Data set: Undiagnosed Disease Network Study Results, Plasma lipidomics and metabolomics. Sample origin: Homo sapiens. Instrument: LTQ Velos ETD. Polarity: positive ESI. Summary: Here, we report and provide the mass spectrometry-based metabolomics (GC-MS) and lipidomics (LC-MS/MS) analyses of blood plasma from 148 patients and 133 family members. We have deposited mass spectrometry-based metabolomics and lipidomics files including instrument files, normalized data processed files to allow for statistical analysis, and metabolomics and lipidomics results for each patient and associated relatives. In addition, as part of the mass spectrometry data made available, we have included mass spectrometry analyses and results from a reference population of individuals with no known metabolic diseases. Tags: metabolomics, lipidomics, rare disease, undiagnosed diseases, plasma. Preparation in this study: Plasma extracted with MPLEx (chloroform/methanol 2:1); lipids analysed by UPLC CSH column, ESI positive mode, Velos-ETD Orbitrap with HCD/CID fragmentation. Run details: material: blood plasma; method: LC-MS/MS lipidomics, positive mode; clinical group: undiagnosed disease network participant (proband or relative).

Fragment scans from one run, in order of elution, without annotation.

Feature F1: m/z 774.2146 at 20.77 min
# large
146.9817,184.0732,237.0793,281.0510,299.0615,341.0175,415.0368,649.5164
# medium
147.0656,149.0448,163.0605,185.0770,186.0778,221.0843,225.0427,355.0699,359.0284,429.0883,503.1074,650.5207
# small
239.0947,341.3051

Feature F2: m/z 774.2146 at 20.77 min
# large
649.4821
# medium
237.0308,281.0006,429.0246,503.0469,650.4752
# small
184.0186,311.0419,341.0356,355.0282,519.0455,725.1078,730.4509,741.1309

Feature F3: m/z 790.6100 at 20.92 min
# large
184.0732
# medium
185.0769,186.0776
# small
124.9997,187.0811

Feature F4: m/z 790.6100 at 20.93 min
# large
184.0206
# medium
184.9981,186.0035
# small
186.9874,649.5413,747.5551

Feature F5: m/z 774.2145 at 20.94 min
# large
184.0731,237.0792
# medium
149.0447,163.0603,221.0843,281.0510,299.0614,341.0176,355.0696,359.0287,415.0367
# small
147.0655,207.0316,223.0633,225.0428,239.0947,285.0096,311.0976,326.9662,344.9760,429.0882,475.0020

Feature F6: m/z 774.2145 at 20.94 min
# large
236.9696
# medium
183.9635,280.9556,311.0129,428.9878,502.9791
# small
206.9488,223.0463,298.9578,354.9516,371.0781,385.1425,519.0404,649.5605,741.0635

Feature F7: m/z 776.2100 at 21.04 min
# large
184.0731
# medium
185.0768,237.0792
# small
124.9997,149.0445,163.0604,238.0797,239.0760,281.0508,283.0479,299.0621,341.0173,355.0691,417.0348

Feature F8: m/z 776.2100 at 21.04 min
# large
183.9980,237.0006
# medium
185.0751,238.0399,239.0443,311.0685,390.2325,431.0314,503.0306,505.0872,743.1699
# small
207.0382,281.0866,313.1302,355.1263,357.0121,387.2388,429.0997,504.1542,522.3506,651.5079,727.2082

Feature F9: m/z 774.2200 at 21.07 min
# large
183.9801,236.9927
# medium
311.0094,429.0088,503.0095
# small
206.9793,223.0328,280.9833,354.9727,370.9872,385.1019,649.3934,725.1080,731.3531,741.0865,756.9446

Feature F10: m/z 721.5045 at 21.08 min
# large
184.0670,597.4749
# medium
184.8791,393.4267,580.6407,596.6729,605.3004,619.5656,641.5707,661.5836,694.5945,700.6037,704.7289
# small
197.9798,255.1753,281.2009,414.2985,487.5494,540.3423,689.2678,702.8499,703.5612

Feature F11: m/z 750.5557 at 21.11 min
# large
184.0732
# medium
146.9817,185.0768,626.5209
# small
124.9999,186.0777,387.2919,604.5390

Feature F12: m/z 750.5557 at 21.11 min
# large
625.4613,626.4430
# medium
183.9684,185.0168,364.1654,390.2060
# small
387.2750,392.2762,604.5427,663.3130,707.4542,732.3935

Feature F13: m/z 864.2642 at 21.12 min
# large
237.0162,355.0168,815.0202
# medium
281.0413,370.9879,428.9936,503.0265
# small
206.9510,222.9843,266.9370,297.0718,298.9476,311.0661,341.0159,415.0724,577.0400,593.1276,782.5894

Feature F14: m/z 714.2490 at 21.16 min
# large
237.0299
# medium
311.0444,371.0327
# small
207.0538,223.0406,355.0104,385.0434,445.0273,459.0584,533.1630

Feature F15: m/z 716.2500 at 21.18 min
# large
237.0792
# medium
238.0797,239.0757
# small
221.0839,311.0968,313.0948

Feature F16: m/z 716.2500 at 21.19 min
# large
237.0207
# medium
238.0153,239.0258,311.1046,373.0251
# small
207.0979,209.0928,223.0601,312.1739,313.0851,354.9947,356.1606,357.1642,371.0760,372.0118,385.0619,387.1081,445.1799,447.0395,461.1202,609.2145

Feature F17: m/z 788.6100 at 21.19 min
# large
183.9778
# medium
184.9726
# small
185.9439

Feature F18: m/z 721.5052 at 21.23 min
# large
184.0730
# medium
185.0767,186.0775

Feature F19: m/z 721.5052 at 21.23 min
# large
183.9917
# medium
184.9970,186.0304
# small
479.4748,480.3195,596.5733,597.5502,703.5749

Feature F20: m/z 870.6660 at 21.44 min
# large
812.5793
# medium
811.6365
# small
824.6571

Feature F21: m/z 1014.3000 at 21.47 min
# large
429.0707,505.1054,965.0201
# medium
266.0525,281.0653,282.0158,283.0442,341.0226,355.0528,356.1032,357.0352,371.0195,430.0338,431.0873,502.9827,503.9952,519.0425,963.6608,979.1614
# small
266.9535,342.0881,445.1896

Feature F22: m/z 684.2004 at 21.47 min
# large
221.0847,341.0181,355.0706,359.0290
# medium
147.0658,149.0450,207.0326,225.0432,239.0954,266.9994,281.0516,285.0101,299.0622,342.0186,356.0711,360.0293,400.9850,429.0890,430.0903
# small
222.0853,223.0642,401.9857

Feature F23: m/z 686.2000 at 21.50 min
# large
149.0447,221.0842,341.0173,342.0180,343.0151,355.0696,357.0675,359.0284,361.0257
# medium
147.0655,222.0847,223.0788,225.0429,239.0949,281.0509,285.0095,356.0700,360.0286,402.9814,429.0883,430.0893,431.0867

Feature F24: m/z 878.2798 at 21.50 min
# large
829.1649
# medium
237.0950,828.2700
# small
311.1024,607.1414

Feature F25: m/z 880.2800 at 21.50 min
# large
237.0792
# medium
238.0798,239.0757
# small
163.0603,223.0636,311.0975

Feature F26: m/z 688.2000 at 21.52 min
# large
343.0152,357.0671,361.0258
# medium
149.0448,221.0843,222.0848,223.0806,225.0430,227.0390,341.0172,342.0173,344.0156,345.0135,355.0696,356.0705,358.0680,359.0587,360.0292,362.0266,363.0240,431.0866,433.0847

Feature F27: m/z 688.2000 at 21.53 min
# large
431.0116,432.0338,433.0116
# medium
342.9800,357.0413,358.0360,359.0132,429.0521,430.0501
# small
341.0169,342.0360,343.9649,345.0449,355.0043,356.0156,449.0948

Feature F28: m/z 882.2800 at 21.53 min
# large
237.0792,239.0756
# medium
238.0798
# small
163.0605,223.0645,240.0766,241.0713,311.0984,312.0994,313.0957

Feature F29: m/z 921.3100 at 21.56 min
# large
835.5322,836.6054
# medium
861.4048,871.9586
# small
265.1766,492.1173,516.4236,630.7187,777.8868,809.3000,860.4464,902.9608,903.8171

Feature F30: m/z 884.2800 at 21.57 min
# large
237.0793,238.0797,239.0758
# medium
240.0770,241.0710
# small
163.0606,313.0981
